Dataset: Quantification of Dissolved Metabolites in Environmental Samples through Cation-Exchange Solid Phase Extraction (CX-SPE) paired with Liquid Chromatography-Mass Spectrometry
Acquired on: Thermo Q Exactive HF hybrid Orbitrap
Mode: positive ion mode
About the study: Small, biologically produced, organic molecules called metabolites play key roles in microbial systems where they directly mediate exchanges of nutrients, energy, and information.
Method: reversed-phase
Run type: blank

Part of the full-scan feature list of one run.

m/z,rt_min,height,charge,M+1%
99.513,0.66,1.5e6,-,-
115.964,0.66,1.5e6,-,-
306.898,0.66,1.3e6,-,-
353.846,0.66,1.3e6,-,-
351.849,0.66,1.2e6,-,-
97.992,0.66,1.1e6,-,-
452.678,0.66,1.1e6,-,-
188.944,0.66,1.1e6,-,-
474.852,0.66,9.2e5,-,-
411.778,0.66,9.1e5,-,-
454.676,0.66,8.8e5,-,-
359.838,0.66,8.4e5,-,-
426.794,0.66,8.2e5,-,-
173.957,0.66,7.4e5,-,-
159.932,0.67,1.5e7,1,9
121.966,0.67,1.8e6,-,-
205.965,0.67,1.4e6,-,-
316.814,0.67,1.1e6,-,-
103.956,0.67,1.0e6,-,-
123.965,0.67,9.5e5,-,-
187.869,0.67,8.8e5,-,-
424.796,0.67,8.7e5,-,-
381.841,0.67,8.4e5,-,-
246.991,0.67,8.4e5,-,-
456.674,0.67,8.1e5,-,-
172.956,0.67,7.4e5,-,-
236.072,0.67,1.1e6,-,-
185.042,0.68,7.1e5,-,-
93.022,0.69,3.0e7,1,2
196.962,0.69,2.0e6,-,-
168.966,0.69,1.7e6,-,-
256.941,0.69,7.4e5,-,-
284.936,0.69,1.3e6,-,-
157.170,0.69,1.1e6,-,-
377.146,0.69,7.0e5,-,-
372.190,0.70,9.4e5,-,-
95.019,0.70,1.1e7,-,-
269.125,0.70,7.6e5,-,-
124.087,0.70,6.5e5,-,-
126.983,0.71,7.6e5,-,-
212.074,0.72,2.5e6,-,-
137.990,0.73,2.4e6,-,-
158.027,0.73,4.1e6,-,-
102.092,0.73,2.5e6,-,-
214.090,0.74,7.5e7,1,10
141.001,0.74,2.3e6,1,7
158.961,0.74,1.2e6,-,-
174.957,0.74,1.0e6,-,-
249.937,0.74,9.2e5,-,-
181.011,0.77,1.2e8,1,3
184.937,0.77,3.4e6,-,-
180.008,0.77,2.1e6,-,-
139.987,0.77,1.6e6,-,-
225.964,0.77,1.3e6,-,-
196.962,0.77,1.2e6,-,-
290.922,0.77,1.2e6,-,-
153.949,0.77,1.2e6,-,-
178.972,0.77,1.0e6,-,-
186.934,0.77,8.5e5,-,-
272.956,0.77,7.8e5,-,-
142.080,0.77,7.8e5,-,-
190.979,0.78,5.5e6,1,7
137.990,0.78,4.9e6,-,-
174.034,0.78,1.1e6,-,-
121.958,0.78,7.7e5,-,-
351.962,0.78,7.4e5,-,-
123.041,0.78,7.3e5,-,-
302.947,0.78,6.6e5,-,-
120.024,0.78,1.9e8,1,0
143.040,0.78,1.9e8,1,4
102.013,0.78,5.1e7,1,2
149.953,0.78,3.4e6,-,-
166.971,0.78,2.4e6,-,-
144.024,0.78,2.3e6,-,-
161.050,0.78,1.9e6,-,-
172.956,0.78,1.3e6,-,-
144.037,0.78,1.3e6,-,-
202.948,0.78,9.2e5,-,-
171.959,0.78,8.1e5,-,-
328.946,0.79,4.6e6,1,7
121.027,0.79,3.8e6,-,-
300.951,0.79,3.4e6,-,-
196.998,0.79,2.1e6,-,-
369.288,0.79,1.8e6,-,-
167.963,0.79,1.8e6,1,18
208.506,0.79,1.7e6,-,-
302.953,0.79,1.2e6,2,20
127.073,0.79,1.1e6,-,-
337.602,0.79,1.1e6,-,-
329.930,0.79,9.8e5,-,-
291.444,0.79,9.3e5,-,-
147.035,0.79,9.2e5,-,-
325.955,0.79,9.0e5,-,-
138.034,0.79,8.2e5,-,-
341.938,0.79,7.8e5,-,-
349.943,0.79,7.7e5,3,73
307.945,0.79,7.5e5,-,-
323.926,0.79,7.3e5,-,-
287.431,0.79,7.0e5,-,-
207.998,0.79,6.5e5,-,-
194.966,0.79,3.9e7,1,2
544.410,0.79,8.4e6,1,10
355.613,0.79,8.1e6,-,-
118.123,0.79,7.3e6,1,6
349.609,0.79,6.1e6,-,-
315.096,0.79,2.8e6,1,14
316.950,0.79,2.8e6,-,-
361.616,0.79,2.3e6,-,-
335.933,0.79,2.2e6,-,-
334.961,0.79,2.1e6,-,-
151.950,0.79,1.9e6,1,16
305.442,0.79,1.6e6,-,-
343.605,0.79,1.2e6,-,-
375.292,0.79,1.2e6,-,-
193.029,0.79,1.1e6,-,-
282.439,0.79,9.7e5,-,-
343.966,0.79,9.4e5,-,-
249.334,0.79,9.0e5,-,-
544.912,0.79,8.5e5,2,96
105.963,0.79,8.3e5,-,-
355.947,0.79,8.0e5,3,62
308.888,0.79,7.6e5,-,-
364.950,0.79,7.2e5,-,-
567.884,0.79,6.7e5,-,-
523.897,0.80,6.2e6,1,10
514.892,0.80,2.4e6,-,-
296.437,0.80,1.8e6,-,-
331.598,0.80,7.3e5,-,-
235.993,0.80,2.4e6,-,-
241.662,0.80,9.9e5,-,-
270.974,0.80,9.9e5,-,-
310.935,0.80,6.5e5,-,-
171.993,0.81,6.8e5,-,-
384.936,0.81,8.2e5,-,-
121.021,0.82,6.9e5,-,-
224.128,0.83,2.6e6,1,15
172.038,0.83,1.1e6,-,-
202.029,0.83,8.6e5,-,-
102.034,0.83,2.0e6,-,-
110.020,0.83,1.3e6,-,-
122.028,0.84,1.1e6,-,-
217.982,0.84,7.1e5,-,-
130.008,0.84,9.7e7,1,3
148.019,0.84,5.8e7,1,3
356.440,0.84,7.7e5,-,-
179.013,0.84,7.1e5,-,-
152.998,0.85,1.7e6,-,-
158.003,0.85,2.1e8,-,-
176.014,0.85,4.6e7,1,5
160.007,0.85,2.0e6,-,-
116.977,0.85,1.5e6,-,-
224.957,0.85,1.1e6,-,-
240.985,0.85,8.4e5,-,-
159.000,0.85,7.8e5,-,-
222.961,0.86,2.5e7,-,-
116.107,0.86,1.1e6,-,-
177.034,0.86,1.0e6,-,-
210.059,0.86,6.9e5,-,-
356.941,0.86,2.5e6,1,9
220.472,0.86,7.9e5,-,-
163.003,0.87,1.6e6,-,-
123.044,0.87,7.3e5,-,-
172.019,0.88,5.2e6,-,-
141.074,0.88,4.8e6,-,-
142.080,0.88,1.4e6,-,-
190.029,0.88,8.0e5,-,-
162.034,0.88,1.1e6,-,-
231.116,0.89,6.6e5,-,-
106.992,0.89,8.9e6,-,-
125.003,0.89,8.7e6,-,-
152.998,0.89,4.9e6,-,-
353.056,0.89,8.7e5,-,-
141.959,0.89,7.8e5,-,-
292.080,0.89,7.4e5,-,-
159.969,0.89,6.5e5,-,-
153.074,0.90,3.4e7,1,5
171.084,0.90,3.2e7,1,5
97.008,0.90,1.5e7,-,-
134.987,0.90,5.9e6,-,-
95.050,0.90,5.3e6,-,-
133.099,0.90,3.4e6,1,9
154.077,0.90,2.8e6,-,-
172.088,0.90,2.4e6,-,-
102.971,0.90,8.9e5,-,-
195.027,0.90,6.9e5,-,-
189.034,0.90,6.4e5,-,-
122.020,0.90,6.4e6,-,-
102.128,0.90,3.7e6,-,-
207.045,0.90,7.6e5,-,-
224.128,0.91,9.5e7,1,13
204.027,0.91,2.3e6,-,-
194.043,0.91,9.9e5,-,-
96.045,0.91,9.0e5,-,-
176.032,0.91,8.7e5,-,-
110.060,0.91,7.4e5,-,-
218.047,0.91,1.0e7,1,5
223.026,0.91,4.7e6,-,-
195.031,0.91,2.6e6,-,-
205.015,0.91,2.6e6,-,-
233.010,0.91,2.5e6,-,-
204.009,0.91,1.7e6,-,-
194.025,0.91,1.5e6,-,-
320.985,0.91,1.4e6,-,-
236.013,0.91,1.0e6,-,-
118.045,0.91,8.8e5,-,-
293.054,0.91,7.1e5,-,-
319.978,0.91,7.1e5,-,-
94.066,0.92,1.4e7,1,6
116.035,0.92,1.4e7,-,-
222.113,0.92,1.4e7,1,11
217.041,0.92,4.9e6,-,-
222.020,0.92,2.4e6,-,-
291.983,0.92,1.6e6,-,-
292.990,0.92,1.5e6,-,-
202.180,0.92,1.3e6,-,-
232.004,0.92,1.2e6,-,-
246.042,0.92,1.1e6,-,-
136.062,0.92,9.2e5,-,-
178.123,0.92,6.4e5,-,-
108.081,0.92,9.6e6,1,7
211.033,0.92,3.3e6,1,7
234.049,0.92,2.0e6,1,8
210.027,0.92,8.9e5,-,-
193.023,0.92,8.0e5,-,-
173.079,0.93,7.5e6,1,5
151.097,0.93,3.8e6,-,-
155.054,0.93,3.8e6,-,-
252.060,0.93,2.3e6,-,-
193.065,0.93,1.5e6,-,-
168.123,0.93,1.1e6,-,-
240.972,0.93,9.2e5,-,-
299.007,0.93,7.6e5,-,-
349.609,0.93,1.4e6,-,-
196.155,0.93,1.3e6,-,-
186.956,0.93,8.3e5,-,-
183.038,0.93,7.1e5,-,-
158.961,0.94,2.0e6,-,-
223.965,0.95,9.1e5,-,-
163.003,0.96,9.0e5,-,-
159.006,0.97,9.1e6,1,1
152.998,0.97,2.3e6,-,-
221.060,0.97,1.4e6,-,-
189.001,0.97,6.5e5,-,-
250.956,0.97,1.1e7,-,-
113.964,0.97,2.8e6,-,-
320.075,0.97,1.5e6,-,-
231.980,0.97,6.9e5,-,-
150.014,0.98,7.7e6,-,-
143.997,0.98,3.7e6,-,-
132.004,0.98,2.8e6,-,-
125.987,0.99,7.3e6,-,-
156.139,0.99,1.2e6,-,-
176.554,0.99,7.3e5,-,-
129.102,0.99,7.0e5,-,-
98.513,1.00,1.0e6,-,-
462.926,1.00,6.6e5,-,-
131.974,1.01,8.7e5,-,-
182.985,1.01,1.2e6,-,-
161.006,1.02,2.3e6,-,-
209.043,1.02,2.1e6,-,-
100.113,1.02,2.1e6,1,6
90.526,1.02,1.3e6,-,-
177.034,1.05,1.2e6,-,-
246.056,1.05,7.4e5,-,-
205.029,1.06,2.3e6,1,8
228.045,1.06,8.5e5,-,-
199.988,1.06,8.1e5,-,-
212.149,1.07,1.4e6,-,-
217.105,1.07,1.8e7,1,8
195.123,1.07,1.6e7,1,7
240.181,1.07,4.2e6,1,12
219.081,1.07,1.6e6,-,-
237.060,1.08,7.3e6,1,7
209.065,1.08,3.7e6,1,4
335.019,1.08,2.4e6,1,10
260.076,1.08,2.2e6,1,11
250.047,1.08,8.8e5,-,-
279.029,1.08,8.4e5,-,-
131.075,1.08,5.2e7,1,5
232.081,1.08,1.6e7,1,6
219.050,1.08,4.1e6,1,6
247.045,1.08,3.8e6,1,7
307.024,1.08,2.8e6,1,9
321.123,1.08,1.6e6,1,13
135.047,1.08,1.0e6,-,-
146.555,1.08,1.0e6,-,-
209.102,1.08,7.8e5,-,-
324.990,1.08,6.6e5,-,-
256.054,1.08,6.5e5,-,-
231.084,1.09,8.5e5,-,-
130.069,1.09,6.4e5,-,-
152.998,1.11,1.9e6,-,-
174.137,1.12,3.8e6,1,9
128.131,1.12,2.3e6,1,8
122.097,1.16,1.7e6,1,10
161.006,1.19,1.6e6,-,-
330.059,1.19,2.6e6,1,16
348.070,1.21,9.4e5,-,-
135.102,1.22,6.8e5,-,-
152.998,1.23,2.7e6,-,-
158.027,1.24,3.2e6,-,-
194.118,1.29,1.8e7,1,11
161.006,1.29,1.5e6,1,5
138.128,1.30,1.6e6,1,13
143.107,1.30,8.5e5,-,-
239.149,1.32,1.3e7,1,9
261.131,1.32,6.7e6,1,11
256.176,1.32,5.2e6,1,10
284.207,1.32,4.3e6,1,12
158.027,1.32,3.1e6,-,-
263.107,1.33,6.6e5,-,-
100.076,1.34,4.2e6,1,5
144.037,1.34,6.8e5,-,-
270.155,1.34,1.1e6,1,10
275.110,1.34,6.9e5,-,-
253.128,1.35,1.1e6,1,13
178.123,1.35,7.5e5,1,11
158.027,1.36,2.9e6,-,-
208.133,1.39,7.8e5,1,16
161.006,1.40,1.3e6,-,-
239.176,1.43,3.6e6,1,14
152.998,1.46,1.9e6,-,-
130.065,1.46,8.2e5,-,-
215.089,1.48,2.0e6,-,-
130.159,1.49,1.9e7,1,8
152.998,1.52,1.8e6,-,-
114.092,1.63,1.2e7,1,6
300.202,1.64,6.3e6,1,11
283.175,1.64,3.3e6,1,13
328.233,1.64,1.4e6,1,17
152.998,1.64,1.7e6,-,-
305.157,1.66,4.0e6,-,-
158.027,1.68,2.7e6,-,-
314.181,1.68,1.6e6,1,19
136.112,1.69,7.8e5,-,-
102.092,1.70,1.5e6,1,6
192.138,1.71,6.6e5,-,-
198.001,1.71,1.8e6,-,-
152.998,1.72,1.8e6,-,-
156.139,1.76,7.7e5,1,10
215.126,1.76,7.9e5,1,9
130.159,1.80,8.5e6,1,8
158.027,1.82,2.7e6,-,-
152.998,1.85,1.7e6,-,-
259.116,1.92,1.3e6,1,11
254.160,1.93,6.6e5,1,13
151.092,2.02,1.2e6,-,-
158.027,2.04,2.8e6,-,-
151.092,2.04,2.2e6,1,13
257.076,2.04,1.4e6,1,12
252.098,2.04,7.5e5,1,17
169.102,2.04,2.2e6,1,17
168.096,2.04,7.9e5,-,-
150.085,2.05,9.2e5,-,-
327.202,2.11,9.3e5,1,14
344.228,2.11,4.1e6,1,14
349.184,2.11,2.0e6,1,12
116.977,2.14,9.6e5,-,-
358.208,2.18,1.3e6,-,-
116.977,2.24,9.7e5,-,-
259.148,2.35,1.0e6,-,-
158.027,2.35,2.8e6,-,-
116.977,2.45,1.0e6,-,-
152.998,2.47,1.7e6,-,-
125.003,2.48,3.6e6,-,-
116.977,2.55,1.0e6,-,-
158.027,2.56,2.7e6,-,-
152.998,2.62,1.5e6,-,-
152.998,2.72,1.6e6,-,-
143.997,2.76,2.6e6,-,-
116.977,2.77,9.2e5,-,-
388.255,2.80,1.9e6,1,18
393.210,2.81,8.1e5,-,-
158.027,2.82,2.7e6,-,-
163.133,2.96,9.2e5,-,-
116.977,3.00,9.7e5,-,-
152.998,3.05,1.6e6,-,-
152.998,3.12,1.5e6,-,-
228.069,3.22,8.5e5,-,-
152.998,3.27,1.3e6,-,-
152.998,3.30,1.1e6,-,-
135.097,3.35,3.5e6,1,9
152.998,3.36,1.1e6,-,-
152.998,3.41,1.0e6,-,-
116.977,3.47,9.4e5,-,-
207.986,3.48,2.2e6,-,-
158.027,3.48,2.4e6,-,-
152.998,3.51,9.6e5,-,-
152.998,3.54,8.3e5,-,-
273.168,3.55,9.2e5,-,-
234.034,3.56,1.7e6,-,-
152.998,3.62,7.0e5,-,-
432.281,3.64,1.3e6,1,23
217.107,3.72,3.3e6,1,11
97.008,3.72,2.2e6,-,-
262.165,3.72,1.0e6,1,15
239.089,3.72,7.9e5,-,-
234.134,3.72,7.5e5,1,19
158.027,3.75,2.1e6,-,-
150.521,3.75,6.7e5,-,-
